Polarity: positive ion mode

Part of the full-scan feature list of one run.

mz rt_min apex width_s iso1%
332.958 0.35 5.2e4 2 -
495.933 0.35 4.5e4 1 8
184.074 0.36 1.1e6 1 4
258.110 0.36 9.8e5 2 -
241.032 0.36 6.5e4 2 -
291.131 0.36 5.6e4 1 -
162.113 0.36 2.3e6 2 5
130.050 0.36 2.3e5 2 4
148.060 0.36 1.1e5 2 5
489.117 0.36 6.5e4 2 12
98.985 0.37 2.2e5 2 -
381.082 0.37 4.1e4 2 -
118.086 0.37 2.1e5 2 4
543.136 0.37 5.2e4 2 16
132.077 0.38 1.6e6 2 3
90.053 0.38 7.0e4 2 3
203.150 0.38 6.6e4 1 -
146.117 0.38 5.3e4 1 -
116.071 0.38 1.2e5 2 5
134.116 0.38 5.4e4 2 7
144.102 0.39 1.0e5 1 -
230.097 0.39 8.0e4 2 -
160.134 0.40 3.2e5 1 6
348.072 0.40 1.4e5 2 9
204.125 0.41 1.8e6 2 6
177.957 0.43 1.3e5 9 2
84.959 0.52 9.1e5 1 -
298.044 0.52 1.0e5 1 -
279.096 0.52 6.9e4 2 15
160.133 0.53 6.0e4 2 7
348.072 0.54 1.7e5 2 -
113.034 0.54 5.3e4 1 -
174.992 0.55 1.3e5 3 4
201.007 0.55 4.5e4 2 -
110.012 0.55 4.1e4 2 -
237.027 0.55 4.1e4 3 -
219.017 0.56 1.5e5 3 6
169.035 0.56 7.4e4 2 -
204.124 0.56 1.6e6 2 7
123.056 0.57 1.6e6 2 5
133.031 0.58 9.5e4 2 -
137.048 0.60 3.6e6 4 -
138.047 0.60 3.3e5 3 2
159.027 0.60 1.6e5 4 5
220.999 0.60 1.3e5 3 7
119.035 0.60 1.1e5 3 -
137.318 0.60 9.3e4 3 -
153.041 0.69 3.8e5 3 -
348.072 0.69 1.5e5 4 -
248.149 0.75 4.3e5 6 9
202.180 0.77 5.0e4 5 12
152.056 0.84 5.8e4 8 -
329.027 0.84 6.4e4 6 12
267.059 0.85 1.1e5 4 8
136.076 0.87 2.3e5 4 -
165.054 0.87 1.6e5 4 8
182.081 0.87 1.6e5 4 8
123.044 0.87 9.1e4 4 7
119.048 0.87 8.2e4 4 7
147.044 0.87 6.6e4 4 8
189.007 0.92 4.3e4 4 7
248.149 0.95 1.1e6 7 9
132.102 1.01 5.9e4 3 7
216.053 1.01 5.0e4 4 -
214.919 1.02 1.1e6 1 4
84.959 1.02 9.4e5 1 -
186.924 1.02 2.2e5 2 -
232.929 1.02 1.1e5 1 -
298.044 1.02 1.0e5 1 12
268.103 1.26 5.2e4 4 10
152.056 1.48 1.7e5 6 5
353.041 1.48 6.6e4 4 12
137.047 1.49 1.4e6 6 4
559.150 1.49 8.5e5 5 16
353.038 1.49 6.4e4 6 12
220.999 1.49 4.5e4 6 -
291.070 1.50 5.4e5 8 9
307.045 1.50 1.3e5 10 9
214.919 1.52 9.1e5 2 -
84.959 1.52 8.6e5 1 -
232.929 1.52 9.7e4 1 -
238.886 1.52 9.5e4 2 -
599.087 1.52 5.5e4 1 -
214.090 1.68 7.1e4 351 -
143.995 1.74 1.3e5 23 3
120.082 1.91 2.6e6 3 9
166.086 1.91 4.7e5 2 8
103.055 1.91 4.0e5 2 6
250.038 1.91 4.9e4 2 -
95.049 1.91 4.5e4 2 6
320.096 1.93 1.0e5 2 11
367.148 1.94 4.3e4 2 17
250.093 1.97 5.6e4 2 9
488.235 1.97 1.2e5 2 17
214.919 2.02 9.6e5 2 4
84.960 2.02 9.0e5 1 -
344.878 2.02 1.8e5 2 -
232.929 2.02 1.1e5 2 -
298.044 2.02 7.7e4 2 16
276.181 2.07 5.4e4 2 12
172.073 2.10 5.3e5 2 5
128.044 2.10 1.2e5 2 -
217.104 2.11 1.3e5 2 -
220.117 2.11 8.9e4 2 8
230.141 2.12 1.1e5 2 11
384.115 2.14 2.0e5 2 11
232.154 2.22 5.0e5 2 10
417.244 2.22 4.9e4 2 18
298.097 2.30 9.8e4 2 11
261.130 2.30 7.9e4 3 10
276.181 2.33 4.3e4 2 -
188.071 2.34 1.3e6 2 -
146.060 2.34 1.8e5 2 7
189.072 2.34 1.1e5 2 7
118.065 2.34 9.1e4 2 7
205.097 2.34 5.3e4 2 11
437.261 2.40 4.4e4 2 43
143.996 2.43 7.2e4 40 3
305.158 2.43 6.1e4 3 11
305.155 2.44 6.8e4 2 10
155.154 2.45 5.0e4 2 9
368.128 2.45 5.9e4 2 15
324.137 2.45 5.6e4 2 14
295.573 2.49 1.4e5 2 23
590.142 2.49 1.2e5 2 22
431.104 2.49 4.4e4 2 -
214.919 2.52 1.1e6 1 4
84.960 2.52 1.0e6 1 -
186.924 2.52 2.2e5 2 -
344.878 2.52 2.1e5 2 -
232.929 2.52 1.2e5 1 -
279.094 2.52 5.5e4 1 16
125.987 2.53 1.9e5 245 -
349.184 2.56 6.0e4 2 13
709.937 2.61 4.5e4 2 -
710.078 2.61 4.2e4 2 -
316.212 2.62 2.2e5 2 13
350.114 2.67 6.7e4 2 16
758.971 2.71 4.4e4 2 5
599.389 2.76 4.3e4 2 28
214.919 3.02 1.1e6 1 4
84.960 3.02 9.4e5 1 -
186.924 3.02 2.1e5 2 -
344.879 3.02 2.0e5 1 -
232.929 3.02 1.2e5 1 -
298.044 3.02 5.9e4 1 -
515.419 3.07 4.0e4 2 26
258.212 3.08 8.0e4 3 -
239.088 3.15 4.4e4 3 11
182.191 3.17 7.5e5 2 10
430.242 3.22 4.7e4 2 20
97.992 3.26 5.1e4 125 -
329.187 3.47 2.4e5 2 16
311.175 3.47 8.9e4 2 17
214.919 3.52 1.1e6 1 4
84.960 3.52 9.1e5 1 -
186.924 3.52 2.2e5 1 -
344.878 3.52 2.0e5 2 -
232.929 3.52 1.2e5 1 -
279.095 3.52 5.2e4 2 -
171.151 3.54 1.3e5 2 8
218.212 3.55 1.5e5 2 -
233.080 3.62 1.5e5 2 9
595.348 3.73 8.7e4 2 29
214.919 4.01 9.5e5 1 4
84.960 4.01 8.8e5 1 -
344.878 4.01 1.8e5 1 -
232.929 4.01 1.1e5 1 -
279.096 4.01 4.7e4 3 -
298.044 4.01 4.3e4 1 -
246.244 4.27 1.8e5 2 12
435.167 4.28 2.1e5 3 16
187.127 4.28 1.3e5 3 9
261.110 4.32 4.7e4 3 -
261.110 4.40 1.3e5 3 11
246.151 4.41 8.2e4 4 12
214.919 4.51 1.0e6 1 -
84.960 4.51 8.8e5 1 -
344.879 4.51 1.8e5 1 -
232.929 4.51 1.1e5 1 -
279.096 4.51 4.7e4 2 16
158.154 4.66 1.3e5 3 8
225.195 4.72 4.9e4 3 -
274.276 4.90 5.5e5 2 14
230.246 4.92 7.8e4 3 14
290.271 4.95 1.1e5 2 13
214.919 5.01 9.4e5 1 4
84.960 5.01 8.5e5 1 -
344.879 5.01 1.7e5 2 -
200.238 5.06 2.3e5 2 11
288.291 5.08 5.7e4 3 17
288.287 5.09 5.4e4 3 18
491.229 5.11 6.8e4 2 22
215.158 5.11 5.3e4 2 -
242.285 5.12 2.2e5 2 14
294.111 5.18 3.8e5 2 16
388.306 5.18 7.5e4 3 18
387.323 5.33 5.4e4 2 19
459.247 5.45 6.0e5 3 -
475.221 5.45 1.4e5 3 19
288.197 5.47 4.9e4 2 16
413.337 5.49 6.8e4 2 23
468.307 5.50 8.2e4 2 19
302.305 5.50 4.6e4 2 17
214.919 5.51 9.1e5 1 4
84.960 5.51 7.8e5 1 -
344.878 5.51 1.7e5 2 -
232.929 5.51 1.0e5 1 -
279.096 5.51 4.5e4 2 14
288.197 5.58 6.9e4 3 16
426.262 5.60 4.0e4 2 17
354.284 5.61 1.1e5 3 14
359.239 5.61 8.1e4 3 14
468.310 5.62 1.6e6 2 15
337.105 5.62 2.6e5 3 15
253.633 5.62 1.9e5 2 19
490.290 5.62 1.2e5 2 17
104.106 5.62 1.0e5 3 4
468.528 5.62 6.4e4 2 6
552.261 5.62 4.8e4 2 22
494.326 5.68 1.4e5 2 20
228.270 5.69 6.8e4 3 13
282.281 5.72 6.7e5 3 14
300.292 5.72 5.9e4 3 17
300.288 5.73 5.4e4 3 18
289.143 5.74 1.0e5 3 11
416.338 5.76 2.2e5 3 19
452.278 5.77 3.4e5 2 16
494.326 5.80 2.1e6 3 22
516.307 5.80 3.4e5 2 17
494.549 5.80 1.0e5 3 18
267.139 5.80 7.6e4 4 19
578.277 5.80 6.7e4 3 26
372.309 5.82 1.2e5 3 17
299.218 5.84 1.5e5 3 12
478.294 5.88 6.4e4 3 20
520.341 5.91 4.1e5 2 20
279.647 5.91 7.3e4 3 24
542.320 5.91 4.6e4 2 24
544.341 5.92 8.7e4 3 23
442.351 5.93 1.0e5 3 22
482.326 5.96 6.0e5 2 18
260.638 5.96 7.7e4 2 25
504.306 5.96 5.1e4 4 21
526.291 5.97 1.1e5 2 23
398.327 5.98 1.1e5 3 20
568.341 5.99 2.2e5 3 26
590.320 5.99 6.1e4 3 26
478.294 5.99 1.1e6 3 20
502.293 5.99 2.6e5 3 20
473.198 5.99 1.1e5 2 17
500.276 5.99 8.1e4 3 21
258.626 5.99 6.4e4 2 -
516.240 5.99 5.7e4 2 19
478.514 5.99 5.7e4 2 6
337.274 5.99 5.0e4 3 19
460.281 5.99 4.2e4 3 21
214.919 6.01 9.1e5 1 -
84.960 6.01 8.1e5 1 -
232.930 6.01 1.0e5 1 -
279.094 6.01 4.6e4 1 -
566.322 6.02 1.4e5 2 21
520.341 6.02 3.7e6 2 32
542.324 6.02 1.2e6 2 21
544.342 6.02 7.5e5 3 23
520.574 6.02 2.3e5 3 20
280.150 6.02 1.5e5 3 -
604.293 6.02 1.1e5 3 23
291.646 6.02 9.8e4 3 26
520.755 6.02 8.7e4 3 32
539.315 6.02 7.8e4 2 51
520.869 6.02 6.1e4 2 49
558.294 6.02 5.4e4 2 21
271.660 6.02 5.1e4 3 39
542.558 6.02 4.5e4 2 -
483.248 6.02 4.1e4 3 -
104.106 6.03 1.4e5 4 -
436.282 6.04 5.9e4 4 20
448.344 6.10 7.5e4 3 23
466.294 6.11 8.5e4 3 18
424.342 6.12 2.3e5 3 20
508.341 6.13 3.3e5 3 18
273.646 6.13 4.4e4 3 26
530.321 6.14 5.0e4 3 21
454.295 6.15 3.0e5 3 16
313.276 6.15 2.3e5 3 15
476.274 6.15 4.1e4 3 22
279.233 6.15 1.3e5 4 17
570.358 6.15 5.2e4 3 25
462.298 6.16 1.3e5 3 19
496.344 6.17 2.9e6 3 24
518.323 6.17 1.1e6 3 19
515.316 6.17 6.7e4 2 47
518.555 6.17 5.3e4 2 4
267.648 6.17 4.1e5 3 21
496.567 6.17 1.6e5 3 20
580.292 6.17 1.0e5 3 25
184.074 6.17 7.2e4 3 -
496.745 6.17 5.9e4 3 19
534.296 6.17 5.0e4 2 20
303.231 6.24 4.6e4 3 18
504.311 6.24 7.8e4 3 21
292.654 6.26 5.2e4 3 30
269.210 6.26 1.1e5 3 13
752.515 6.26 7.3e4 3 35
546.358 6.27 3.7e5 3 22
568.337 6.27 2.5e5 1 23
255.628 6.27 5.0e4 2 21
476.274 6.28 5.4e5 2 17
246.626 6.28 3.5e5 2 -
492.240 6.28 2.4e5 2 15
473.269 6.28 2.3e5 2 40
449.198 6.28 1.8e5 2 14
708.487 6.28 1.5e5 3 32
247.125 6.28 6.5e4 3 -
357.262 6.28 5.5e4 3 15
454.295 6.28 4.1e6 3 27
436.282 6.28 6.1e5 2 17
454.509 6.28 2.5e5 3 16
945.524 6.28 1.1e5 2 39
454.680 6.28 9.7e4 2 41
454.788 6.28 6.7e4 2 34
314.277 6.28 6.0e4 2 10
907.577 6.28 5.3e4 2 41
282.281 6.28 4.2e4 3 19
664.462 6.29 1.7e5 3 28
486.296 6.29 4.3e4 3 71
494.290 6.29 5.1e5 2 44
987.573 6.30 1.7e5 2 41
669.418 6.30 6.5e4 3 27
497.347 6.31 5.7e6 4 24
991.672 6.31 3.4e6 2 50
518.322 6.31 2.6e6 5 18
496.567 6.31 2.2e6 3 18
599.442 6.31 1.1e6 2 24
496.854 6.31 5.7e5 3 -
478.330 6.31 4.6e5 3 19
497.858 6.31 3.9e5 3 -
497.963 6.31 3.0e5 3 -
497.749 6.31 2.8e5 3 -
991.989 6.31 1.3e5 2 31
498.109 6.31 1.2e5 3 -
496.973 6.31 1.1e5 3 -
499.211 6.31 7.9e4 3 -
500.678 6.31 4.5e4 2 -
267.648 6.32 1.8e6 4 23
515.317 6.32 1.8e6 3 50
762.981 6.32 5.5e5 2 78
507.320 6.32 1.9e5 2 54
534.296 6.32 1.4e5 4 19
459.249 6.32 1.2e5 4 18
518.555 6.32 1.1e5 5 -
184.074 6.32 7.7e4 4 5
625.393 6.32 7.2e4 3 27
515.545 6.32 6.9e4 3 -
754.989 6.32 6.4e4 3 91
524.302 6.32 5.1e4 2 35
496.347 6.32 8.5e6 4 -
580.292 6.32 2.2e5 4 -
280.174 6.32 5.1e4 3 -
356.529 6.32 4.7e4 3 55
480.310 6.33 4.1e5 3 19
339.291 6.33 2.8e5 3 17
620.436 6.33 2.0e5 5 27
276.654 6.33 9.1e4 5 27
526.300 6.33 5.0e4 3 54
502.287 6.33 4.5e4 3 -
444.368 6.34 1.5e5 3 22
581.367 6.34 8.6e4 3 23
576.411 6.34 3.6e5 4 24
528.320 6.34 9.6e4 3 43
520.327 6.34 6.2e4 5 14
522.359 6.35 1.7e6 3 20
522.589 6.35 7.3e4 2 -
544.338 6.35 2.4e5 2 20
280.657 6.35 1.5e5 3 -
537.340 6.35 1.0e5 3 22
532.387 6.36 4.0e5 3 21
104.106 6.36 1.1e5 4 -
400.344 6.37 1.2e6 3 18
488.357 6.37 3.0e5 3 20
493.314 6.37 1.7e5 3 -
400.546 6.37 5.9e4 3 14
427.306 6.37 4.3e4 3 -
421.233 6.37 4.3e4 3 -
449.289 6.38 1.9e5 3 24
444.333 6.38 1.3e5 3 -
405.261 6.38 1.9e5 3 17
361.235 6.38 1.2e5 3 17
125.987 6.39 8.7e4 4 3
544.576 6.43 4.5e4 11 -
470.384 6.43 5.6e4 3 28
259.634 6.44 5.0e5 3 21
518.257 6.44 3.2e5 3 14
502.292 6.44 9.8e5 3 17
499.285 6.44 4.7e5 2 45
475.215 6.44 4.1e5 3 16
480.817 6.44 1.5e5 3 52
459.246 6.44 7.4e4 3 -
251.642 6.44 5.2e4 3 38
